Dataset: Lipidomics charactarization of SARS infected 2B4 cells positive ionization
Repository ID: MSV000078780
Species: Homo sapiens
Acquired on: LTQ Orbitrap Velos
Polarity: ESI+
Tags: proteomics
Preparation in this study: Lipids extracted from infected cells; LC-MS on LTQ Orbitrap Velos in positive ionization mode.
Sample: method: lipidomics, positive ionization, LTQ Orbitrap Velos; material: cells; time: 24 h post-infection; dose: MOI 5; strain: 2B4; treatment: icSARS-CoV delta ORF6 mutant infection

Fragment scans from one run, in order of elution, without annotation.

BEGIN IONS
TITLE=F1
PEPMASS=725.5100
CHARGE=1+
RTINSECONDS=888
364.2158 12
365.2396 9
665.4659 5
707.5010 9
708.4734 100
END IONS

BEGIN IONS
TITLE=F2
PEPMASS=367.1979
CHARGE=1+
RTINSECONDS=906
233.1494 18
261.1443 66
269.1259 18
297.1207 100
303.2273 13
331.2218 72
339.2038 7
367.1979 47
END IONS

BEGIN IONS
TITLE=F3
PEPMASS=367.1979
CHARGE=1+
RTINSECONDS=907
297.0954 100
331.1969 80
339.1645 6
348.2599 12
349.2485 19
END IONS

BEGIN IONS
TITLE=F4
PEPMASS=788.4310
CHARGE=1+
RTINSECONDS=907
184.0327 11
419.2115 9
603.5465 14
677.3619 35
753.4121 100
END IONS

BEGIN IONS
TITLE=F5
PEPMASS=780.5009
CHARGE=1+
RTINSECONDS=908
235.0582 10
291.2008 12
335.2314 6
719.5485 6
720.5433 67
745.4504 4
762.7105 7
763.5273 100
764.1756 4
END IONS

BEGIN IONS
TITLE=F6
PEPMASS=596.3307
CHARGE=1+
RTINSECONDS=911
184.0721 100
END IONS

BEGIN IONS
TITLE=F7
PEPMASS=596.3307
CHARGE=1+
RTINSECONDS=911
183.9968 100
END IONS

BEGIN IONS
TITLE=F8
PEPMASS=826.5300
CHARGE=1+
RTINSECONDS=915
235.0317 19
236.0522 8
291.1957 15
292.1456 15
335.2208 8
336.2214 8
627.5396 100
766.4664 21
808.5544 68
809.5455 82
END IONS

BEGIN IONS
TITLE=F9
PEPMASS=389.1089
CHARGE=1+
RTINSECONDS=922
297.0450 25
315.1143 22
333.1171 54
351.1793 38
352.1900 20
353.1764 64
361.2646 21
370.3282 24
371.1861 100
372.2668 17
END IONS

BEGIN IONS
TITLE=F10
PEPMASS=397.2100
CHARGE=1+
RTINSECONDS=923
119.0718 34
133.0338 16
247.1046 15
263.1032 27
271.1316 26
297.1178 100
361.2330 9
367.2055 7
379.2158 35
397.2078 40
END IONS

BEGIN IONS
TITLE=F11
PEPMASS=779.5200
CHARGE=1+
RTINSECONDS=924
235.0907 11
247.2889 4
279.1041 5
291.2341 16
335.2548 7
637.4023 5
716.5757 4
719.5201 100
762.5510 78
763.5241 31
END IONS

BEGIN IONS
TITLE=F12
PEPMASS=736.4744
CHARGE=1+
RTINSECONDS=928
235.0402 16
247.1527 5
279.0915 7
291.1730 23
323.0817 4
335.2048 11
593.3078 7
676.4989 30
719.4316 100
720.1052 4
END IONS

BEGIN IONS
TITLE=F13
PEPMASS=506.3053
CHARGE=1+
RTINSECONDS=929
265.1598 7
407.1834 7
488.4897 14
489.3158 100
489.9508 4
END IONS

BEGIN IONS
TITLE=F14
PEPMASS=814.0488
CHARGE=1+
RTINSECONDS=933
184.0113 14
339.9806 70
439.9686 100
628.5712 52
629.5508 40
703.3989 37
726.5455 7
795.6573 7
796.9680 77
797.6096 6
END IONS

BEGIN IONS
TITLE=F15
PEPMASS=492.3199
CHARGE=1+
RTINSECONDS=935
184.0697 8
363.2838 23
364.2876 21
418.2191 8
421.3242 19
422.3211 29
455.3441 18
456.2805 9
456.3474 25
492.3247 100
END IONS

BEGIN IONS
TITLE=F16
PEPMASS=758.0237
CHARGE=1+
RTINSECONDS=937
184.0367 30
339.9538 100
702.2834 4
739.4952 7
740.7126 30
741.5065 5
END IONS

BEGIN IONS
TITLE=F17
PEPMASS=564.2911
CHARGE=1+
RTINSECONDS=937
119.0846 100
133.0645 9
200.7610 7
220.1975 7
247.1048 7
307.0408 6
367.1656 26
377.0771 7
396.8705 7
423.1898 10
END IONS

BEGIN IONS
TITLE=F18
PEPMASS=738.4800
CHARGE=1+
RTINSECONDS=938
235.0442 11
236.0683 8
291.1705 12
292.1681 11
293.1720 7
336.2017 7
337.2578 6
595.3290 8
720.4872 7
721.4754 100
END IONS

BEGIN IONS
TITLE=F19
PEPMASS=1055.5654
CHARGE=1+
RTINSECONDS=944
361.2456 28
413.2545 44
502.2986 67
554.2792 100
END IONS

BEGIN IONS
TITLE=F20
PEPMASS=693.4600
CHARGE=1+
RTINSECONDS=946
235.0424 15
236.0579 7
279.0679 7
291.1712 13
292.1811 17
335.2082 8
336.2146 10
550.2805 10
633.4669 5
676.4409 100
END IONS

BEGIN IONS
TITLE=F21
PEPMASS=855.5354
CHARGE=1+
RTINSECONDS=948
296.1614 25
440.3406 25
471.3134 23
484.3570 38
528.4009 50
572.4179 34
616.4749 41
704.5184 100
748.5443 24
764.5259 53
END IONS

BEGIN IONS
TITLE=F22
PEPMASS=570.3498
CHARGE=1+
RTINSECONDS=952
184.0141 95
511.2681 15
552.3622 100
553.4061 15
END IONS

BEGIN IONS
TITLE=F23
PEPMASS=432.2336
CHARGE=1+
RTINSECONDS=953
279.1653 12
317.2257 84
318.2046 24
343.2816 6
361.2260 100
362.2272 32
385.2481 10
413.3282 7
414.2472 18
415.2069 54
END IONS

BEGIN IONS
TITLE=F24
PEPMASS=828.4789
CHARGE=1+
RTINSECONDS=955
194.9473 10
238.9428 11
247.1174 13
283.0166 51
291.1658 55
327.0499 18
335.1919 29
453.9971 8
685.3124 17
811.3803 100
END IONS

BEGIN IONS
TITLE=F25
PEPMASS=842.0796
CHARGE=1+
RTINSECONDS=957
339.9677 28
468.0294 100
825.0427 44
END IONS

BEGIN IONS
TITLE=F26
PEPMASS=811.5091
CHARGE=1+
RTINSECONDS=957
296.1497 35
340.1832 28
440.2783 30
471.3272 26
484.3385 54
515.3233 28
528.3822 43
572.3958 43
660.4730 100
720.4971 55
END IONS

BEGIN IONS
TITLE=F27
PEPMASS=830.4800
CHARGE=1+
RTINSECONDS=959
247.1595 19
283.0379 31
285.0446 44
291.1956 68
292.1863 25
329.0534 16
335.2227 31
687.3217 17
812.5158 86
813.4714 100
END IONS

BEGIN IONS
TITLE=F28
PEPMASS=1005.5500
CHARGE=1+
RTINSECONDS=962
493.3190 30
494.2974 37
528.3829 13
535.3331 30
536.3489 29
777.5184 44
778.4094 94
820.4421 100
987.5291 27
988.5812 67
END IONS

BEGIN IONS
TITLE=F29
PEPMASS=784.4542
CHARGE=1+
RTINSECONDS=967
195.0196 11
239.0241 11
247.2018 16
283.0734 63
291.2186 69
327.0782 22
335.2539 37
371.1205 9
641.3412 24
767.4385 100
END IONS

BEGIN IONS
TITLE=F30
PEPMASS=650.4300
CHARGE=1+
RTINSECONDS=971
235.0767 30
236.0771 18
291.2061 31
292.1991 39
335.2214 16
336.2390 23
506.2632 32
507.2652 16
632.4537 100
633.4305 81
END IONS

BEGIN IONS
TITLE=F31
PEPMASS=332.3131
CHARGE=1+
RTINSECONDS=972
122.0510 96
284.2814 16
314.2760 19
332.3106 100
END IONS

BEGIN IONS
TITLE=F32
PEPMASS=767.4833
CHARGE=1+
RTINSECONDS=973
296.1491 43
340.1799 31
440.2870 51
471.3246 33
484.3438 38
528.3698 49
616.4446 100
633.3735 26
676.4539 50
750.4714 27
END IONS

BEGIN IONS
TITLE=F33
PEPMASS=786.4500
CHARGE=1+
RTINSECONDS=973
184.0182 22
241.0672 9
247.1550 8
283.1090 11
285.0555 38
291.1844 47
329.1364 13
335.2179 26
643.3198 15
769.3413 100
END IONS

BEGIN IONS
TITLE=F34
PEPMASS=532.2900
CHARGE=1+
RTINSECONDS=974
389.2607 22
390.2596 30
391.2569 100
486.3381 9
END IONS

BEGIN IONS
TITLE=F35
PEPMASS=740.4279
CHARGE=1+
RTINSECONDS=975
150.9311 12
194.9764 12
238.9698 10
247.1221 16
283.0233 56
291.1661 65
327.0428 20
335.1852 36
597.2527 44
723.4092 100
END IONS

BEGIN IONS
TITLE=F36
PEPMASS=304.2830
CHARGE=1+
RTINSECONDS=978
74.0445 7
122.0506 98
212.2173 10
233.1954 8
242.2466 7
243.2412 5
256.2372 100
285.1754 10
286.2435 66
287.1802 11
END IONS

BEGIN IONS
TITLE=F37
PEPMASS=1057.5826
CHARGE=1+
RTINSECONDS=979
387.2596 59
389.2635 10
528.2891 100
529.2924 7
530.2763 35
END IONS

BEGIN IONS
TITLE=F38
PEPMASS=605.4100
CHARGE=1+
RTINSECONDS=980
235.0761 31
279.0890 14
291.2101 32
292.1895 17
335.2150 23
336.2335 14
461.2421 43
462.2318 28
587.4238 61
588.4061 100
END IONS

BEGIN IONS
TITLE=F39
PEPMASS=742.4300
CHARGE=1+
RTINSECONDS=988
152.9557 16
196.9886 9
241.0300 10
247.1585 15
285.0433 50
291.1926 56
329.0751 16
335.2170 31
599.2593 36
725.4191 100
END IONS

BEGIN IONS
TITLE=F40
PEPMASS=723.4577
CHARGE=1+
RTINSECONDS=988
296.1707 55
340.2196 42
427.3204 28
440.3412 44
471.3177 45
484.3618 58
515.3491 38
572.4369 100
632.4662 49
706.4900 53
END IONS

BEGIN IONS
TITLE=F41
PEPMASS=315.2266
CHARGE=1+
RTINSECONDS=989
117.0070 95
133.0230 61
165.0635 73
177.0562 21
187.0656 26
193.1058 19
209.0596 100
227.1474 19
245.1851 51
297.1300 71
END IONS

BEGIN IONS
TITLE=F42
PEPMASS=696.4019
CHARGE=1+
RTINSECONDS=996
150.9498 31
194.9795 11
238.9831 13
247.1334 16
283.0261 56
291.1624 71
327.0426 21
335.1910 38
553.2159 71
679.3783 100
END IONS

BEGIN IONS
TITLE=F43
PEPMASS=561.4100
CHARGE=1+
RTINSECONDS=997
235.0588 6
292.1926 7
417.1955 11
418.1930 22
543.3329 4
544.3750 100
544.9880 4
END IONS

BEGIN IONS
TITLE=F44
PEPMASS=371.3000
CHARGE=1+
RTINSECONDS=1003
227.0932 34
228.0993 44
353.3216 15
354.2474 100
355.0601 9
END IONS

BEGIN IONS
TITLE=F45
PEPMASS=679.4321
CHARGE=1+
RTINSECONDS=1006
296.1771 58
340.1996 33
384.2403 26
427.3000 31
440.3209 57
471.3451 40
515.3227 39
528.3792 100
588.4058 36
662.4373 54
END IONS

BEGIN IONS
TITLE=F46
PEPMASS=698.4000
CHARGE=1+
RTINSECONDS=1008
152.9843 29
196.9975 9
247.1689 12
285.0490 49
291.1953 62
329.0796 16
335.2314 32
373.1328 9
555.2475 55
681.4049 100
END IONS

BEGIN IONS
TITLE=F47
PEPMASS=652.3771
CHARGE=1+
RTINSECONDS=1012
150.9440 34
209.0572 14
259.1293 16
283.0315 41
291.1797 46
327.0814 18
335.2113 34
509.2233 100
634.4140 11
635.3720 80
END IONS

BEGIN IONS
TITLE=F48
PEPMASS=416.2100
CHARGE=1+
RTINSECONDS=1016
119.0223 100
120.0290 61
126.9790 8
234.1039 6
278.0611 7
295.0651 19
296.0796 26
397.2717 8
398.2356 18
399.2601 16
END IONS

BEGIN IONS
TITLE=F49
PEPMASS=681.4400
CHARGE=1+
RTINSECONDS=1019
296.1588 41
297.1352 37
442.3341 42
473.3914 36
517.3920 40
530.4153 100
590.4426 46
618.4374 28
663.3882 39
664.4456 64
END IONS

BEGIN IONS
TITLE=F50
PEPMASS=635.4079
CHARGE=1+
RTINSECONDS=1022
296.1987 28
340.2154 24
441.3470 21
471.3418 41
484.3954 55
544.4238 18
559.3890 18
565.3923 18
617.4559 72
618.4398 100
END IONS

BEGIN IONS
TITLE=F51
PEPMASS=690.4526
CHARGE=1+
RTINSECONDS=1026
183.9864 21
549.5258 16
556.3641 16
587.4294 42
617.3163 22
654.4137 20
655.4478 24
660.4155 16
672.3047 100
673.4250 77
END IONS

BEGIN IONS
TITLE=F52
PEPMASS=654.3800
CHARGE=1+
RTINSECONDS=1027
150.9648 19
152.9429 36
285.0272 47
291.1814 59
292.1836 19
335.2148 41
510.2365 39
511.2025 100
636.3617 48
637.3585 95
END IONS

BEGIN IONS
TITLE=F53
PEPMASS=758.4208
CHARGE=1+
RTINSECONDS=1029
183.9853 15
339.9602 12
493.2292 72
529.3491 5
573.2946 9
741.2574 100
742.0845 5
758.4171 4
END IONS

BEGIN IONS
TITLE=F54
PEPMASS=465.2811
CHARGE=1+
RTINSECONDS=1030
237.1151 6
255.0999 4
353.2125 12
363.1445 4
391.2481 10
409.1828 7
419.2655 6
437.2538 100
447.2803 21
END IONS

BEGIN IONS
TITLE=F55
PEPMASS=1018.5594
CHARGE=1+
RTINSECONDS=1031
265.1177 10
493.2388 44
549.3127 51
777.4119 100
793.4388 4
833.4749 79
1000.4377 5
1001.5244 34
END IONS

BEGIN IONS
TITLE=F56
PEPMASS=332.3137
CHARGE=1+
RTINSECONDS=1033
74.0884 4
122.0313 100
284.2617 12
314.2939 27
332.3175 72
END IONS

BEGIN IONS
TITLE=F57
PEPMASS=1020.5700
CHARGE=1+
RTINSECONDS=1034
493.2690 20
494.3167 24
549.3175 18
550.3605 41
551.4120 22
778.4176 47
779.4861 100
834.5826 22
835.4950 84
1003.5110 55
END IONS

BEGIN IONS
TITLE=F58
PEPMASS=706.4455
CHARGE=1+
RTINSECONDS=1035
184.0131 13
235.1347 9
305.1959 10
349.3104 5
633.4147 8
637.5194 10
655.4628 9
671.4091 20
688.3782 8
689.4510 100
END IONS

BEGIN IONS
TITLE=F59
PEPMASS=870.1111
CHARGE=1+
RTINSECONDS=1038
339.9591 15
496.0826 100
514.0526 7
853.0912 16
END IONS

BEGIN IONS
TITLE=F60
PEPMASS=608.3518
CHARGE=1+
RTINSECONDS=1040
150.9679 21
165.0283 9
209.0703 8
253.0786 6
283.0417 28
291.2129 28
327.0403 7
335.2213 13
465.1613 100
591.3401 45
END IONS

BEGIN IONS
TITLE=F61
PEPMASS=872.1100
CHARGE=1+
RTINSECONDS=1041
139.0749 5
340.0020 100
341.0051 20
341.9979 59
END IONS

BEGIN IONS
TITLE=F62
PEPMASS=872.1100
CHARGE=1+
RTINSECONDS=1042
339.9642 13
341.9263 10
496.0678 74
497.0800 21
498.0598 100
514.1569 5
516.0534 7
854.6616 25
855.2723 25
END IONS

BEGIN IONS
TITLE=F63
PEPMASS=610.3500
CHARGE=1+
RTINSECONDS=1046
152.9857 21
165.0425 10
285.0677 28
291.1940 29
335.2307 13
465.2244 11
466.2199 30
467.1912 100
592.3369 22
593.3297 45
END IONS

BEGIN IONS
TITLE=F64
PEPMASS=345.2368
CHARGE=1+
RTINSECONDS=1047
233.0635 16
245.1240 100
289.1269 11
313.1791 18
315.2047 16
326.3021 5
327.2023 44
END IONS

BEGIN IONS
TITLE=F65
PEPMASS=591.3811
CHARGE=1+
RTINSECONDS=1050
239.1153 20
296.1744 56
334.1855 18
383.2887 20
427.2819 54
440.3268 100
485.3710 28
515.3340 54
528.3487 25
574.4183 85
END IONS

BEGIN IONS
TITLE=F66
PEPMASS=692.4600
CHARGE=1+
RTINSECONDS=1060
183.9997 20
291.1744 11
563.2965 22
601.3574 31
618.3630 17
619.3699 83
632.4475 10
657.4146 28
674.4600 17
675.4437 100
END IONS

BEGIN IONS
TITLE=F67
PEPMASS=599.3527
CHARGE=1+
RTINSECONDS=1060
221.0731 17
313.2173 5
323.1572 5
347.1997 5
395.2296 11
437.2408 37
543.3068 100
544.2985 5
581.2922 12
582.3333 17
END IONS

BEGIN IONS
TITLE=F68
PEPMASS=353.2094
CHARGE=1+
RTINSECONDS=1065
227.0758 9
269.0963 14
283.1211 18
297.1201 100
315.2085 31
317.2416 10
325.1922 11
335.2430 91
336.2617 51
353.2076 45
END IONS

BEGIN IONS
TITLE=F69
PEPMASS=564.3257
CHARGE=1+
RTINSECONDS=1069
150.9492 13
209.0565 8
283.0403 10
291.1936 6
335.2174 5
421.1515 100
547.3221 25
END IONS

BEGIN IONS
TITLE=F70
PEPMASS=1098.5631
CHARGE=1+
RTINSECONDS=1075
419.1993 14
569.3605 16
703.3786 100
813.2865 5
853.5035 13
947.4490 5
987.5271 95
END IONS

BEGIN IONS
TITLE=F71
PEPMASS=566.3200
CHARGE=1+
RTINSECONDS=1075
121.0639 34
147.0794 7
151.0146 15
152.0180 4
153.0115 100
165.0898 24
197.0375 5
209.1157 9
247.2038 20
291.2299 18
END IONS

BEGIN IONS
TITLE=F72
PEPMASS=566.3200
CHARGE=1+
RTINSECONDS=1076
152.9588 11
209.0668 8
285.0511 10
291.1804 5
335.2346 5
422.2238 11
423.1625 100
549.2867 25
END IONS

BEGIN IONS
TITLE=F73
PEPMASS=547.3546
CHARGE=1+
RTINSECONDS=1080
378.2202 25
383.2619 28
396.3044 40
399.2503 13
413.2650 17
424.3126 17
441.3435 71
471.3248 100
484.3126 30
530.3588 57
END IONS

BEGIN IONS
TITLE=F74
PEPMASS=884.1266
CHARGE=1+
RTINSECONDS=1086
339.9852 11
510.0992 100
528.0671 7
867.0649 11
END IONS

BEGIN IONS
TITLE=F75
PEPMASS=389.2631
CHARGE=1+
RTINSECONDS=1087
129.0565 17
315.2126 100
315.8263 5
319.1736 8
333.1808 6
343.2111 10
END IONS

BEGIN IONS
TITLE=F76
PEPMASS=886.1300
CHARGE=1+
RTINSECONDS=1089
125.0954 20
340.0015 100
341.0039 15
341.9976 56
487.4463 4
710.3835 5
821.4518 5
884.5679 5
END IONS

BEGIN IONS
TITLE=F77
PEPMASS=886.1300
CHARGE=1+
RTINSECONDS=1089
339.9597 12
341.9594 9
510.0875 73
511.0852 26
512.0990 100
528.0875 5
530.1055 10
869.0297 23
END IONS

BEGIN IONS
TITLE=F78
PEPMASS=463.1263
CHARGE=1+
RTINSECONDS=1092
197.0193 41
333.2389 45
351.2002 37
375.2822 57
389.1826 41
389.2131 40
407.2302 36
417.3289 100
431.3047 33
435.3221 79
END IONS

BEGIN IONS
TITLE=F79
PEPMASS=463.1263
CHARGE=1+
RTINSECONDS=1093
381.2130 35
389.1838 70
407.1936 81
417.2769 53
420.2745 33
427.2791 41
431.2690 52
435.2980 28
445.3131 100
446.2365 27
END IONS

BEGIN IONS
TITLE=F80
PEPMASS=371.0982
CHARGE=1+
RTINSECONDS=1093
91.0568 9
266.9970 5
268.9767 5
285.0077 69
287.1622 30
315.1569 100
355.0672 28
END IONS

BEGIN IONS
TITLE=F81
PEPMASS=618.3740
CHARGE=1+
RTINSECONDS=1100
289.1225 9
291.1645 9
433.2625 10
531.2964 38
573.3989 20
575.4181 10
600.4184 32
601.4097 100
609.7328 10
618.3800 21
END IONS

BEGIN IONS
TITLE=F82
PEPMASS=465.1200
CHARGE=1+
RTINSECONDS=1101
171.0843 85
172.0880 51
271.2302 14
283.1417 26
391.1376 28
395.1880 21
409.2123 35
419.3420 18
447.3564 54
448.3411 100
END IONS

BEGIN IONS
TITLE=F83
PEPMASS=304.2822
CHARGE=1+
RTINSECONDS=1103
74.0859 5
122.0406 38
242.2139 5
256.2583 48
257.1607 8
258.2124 24
285.1767 8
286.2208 39
287.1764 43
304.2794 100
END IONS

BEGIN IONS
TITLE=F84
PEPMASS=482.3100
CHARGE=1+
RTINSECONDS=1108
283.1226 44
339.2673 4
341.2670 23
464.3716 9
465.3633 100
END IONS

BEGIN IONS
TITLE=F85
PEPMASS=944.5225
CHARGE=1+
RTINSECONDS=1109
419.4167 18
549.3871 91
569.3998 12
703.4642 74
793.5648 66
833.4740 100
909.4241 11
916.4496 11
926.4861 32
927.5526 99
END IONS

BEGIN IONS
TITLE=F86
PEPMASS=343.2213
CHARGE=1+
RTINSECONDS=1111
233.1050 3
259.1258 2
283.1489 3
286.1701 3
287.1245 14
297.2645 4
307.1597 5
315.2121 31
325.2100 31
343.2176 100
END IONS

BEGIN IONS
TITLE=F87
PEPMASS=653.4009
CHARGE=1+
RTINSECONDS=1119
259.1059 29
335.1983 19
341.3539 20
391.1666 25
529.3373 18
597.3203 69
623.3857 23
635.4293 100
636.3802 78
637.2380 20
END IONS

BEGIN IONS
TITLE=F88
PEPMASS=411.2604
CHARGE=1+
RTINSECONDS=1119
133.0639 15
281.1257 51
305.2063 9
315.2268 33
327.0757 24
341.1825 45
351.2030 17
369.1224 10
375.2836 56
411.2585 100
END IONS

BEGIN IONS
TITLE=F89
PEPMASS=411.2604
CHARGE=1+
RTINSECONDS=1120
271.0583 4
281.0868 13
341.1392 25
351.1812 100
355.1541 8
369.0964 15
375.2404 13
393.2302 19
402.7589 14
END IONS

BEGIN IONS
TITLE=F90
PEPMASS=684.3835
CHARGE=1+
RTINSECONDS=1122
129.0258 7
133.0851 6
165.0886 7
184.0720 100
341.0132 9
355.0652 10
356.4255 6
359.0286 10
457.7068 7
595.9333 8
END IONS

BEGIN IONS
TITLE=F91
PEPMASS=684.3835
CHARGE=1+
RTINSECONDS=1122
184.0098 4
419.2036 8
429.1671 9
573.3165 20
666.5306 12
667.3874 100
END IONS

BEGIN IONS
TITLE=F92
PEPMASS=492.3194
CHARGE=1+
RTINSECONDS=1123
195.1363 32
270.2773 39
300.2871 21
324.1058 26
365.2013 31
380.1685 33
385.3044 68
386.3073 70
403.1746 100
436.2269 24
END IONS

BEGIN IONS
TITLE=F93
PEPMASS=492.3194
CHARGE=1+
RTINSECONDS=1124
300.2290 8
403.1408 12
419.2114 13
435.2356 6
436.2072 31
456.3509 9
474.2473 22
475.2813 100
475.9475 10
483.7884 7
END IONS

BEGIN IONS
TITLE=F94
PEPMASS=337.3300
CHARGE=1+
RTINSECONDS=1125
236.1984 4
240.1989 4
252.1894 5
281.1447 100
300.2599 6
301.2684 31
302.2679 31
318.2787 30
319.2733 89
320.2871 85
END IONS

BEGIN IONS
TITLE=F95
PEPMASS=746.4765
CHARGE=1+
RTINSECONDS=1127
184.0004 60
599.2960 34
605.5448 100
617.3135 83
655.3895 45
673.2425 30
711.4305 48
728.3423 21
729.4893 50
746.4838 15
END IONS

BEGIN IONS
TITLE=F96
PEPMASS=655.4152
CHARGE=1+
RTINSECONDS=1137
183.9527 6
259.0834 13
581.3537 7
599.2967 26
637.4421 100
638.3982 4
END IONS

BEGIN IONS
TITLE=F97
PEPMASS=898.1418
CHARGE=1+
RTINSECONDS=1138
339.9401 12
524.0887 100
542.0822 9
881.0780 10
END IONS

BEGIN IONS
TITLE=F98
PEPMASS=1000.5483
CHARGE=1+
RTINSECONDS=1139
457.2634 11
475.1945 21
549.3184 100
569.3544 17
741.3870 61
759.4405 67
793.4586 20
833.5414 53
964.8776 11
965.6080 26
END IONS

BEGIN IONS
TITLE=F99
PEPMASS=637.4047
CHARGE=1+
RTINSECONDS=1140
203.0821 9
259.1583 100
581.3813 16
END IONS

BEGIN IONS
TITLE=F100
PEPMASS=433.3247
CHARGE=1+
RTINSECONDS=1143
333.2014 100
333.8546 5
363.2234 63
377.1692 6
403.3017 32
415.3009 47
END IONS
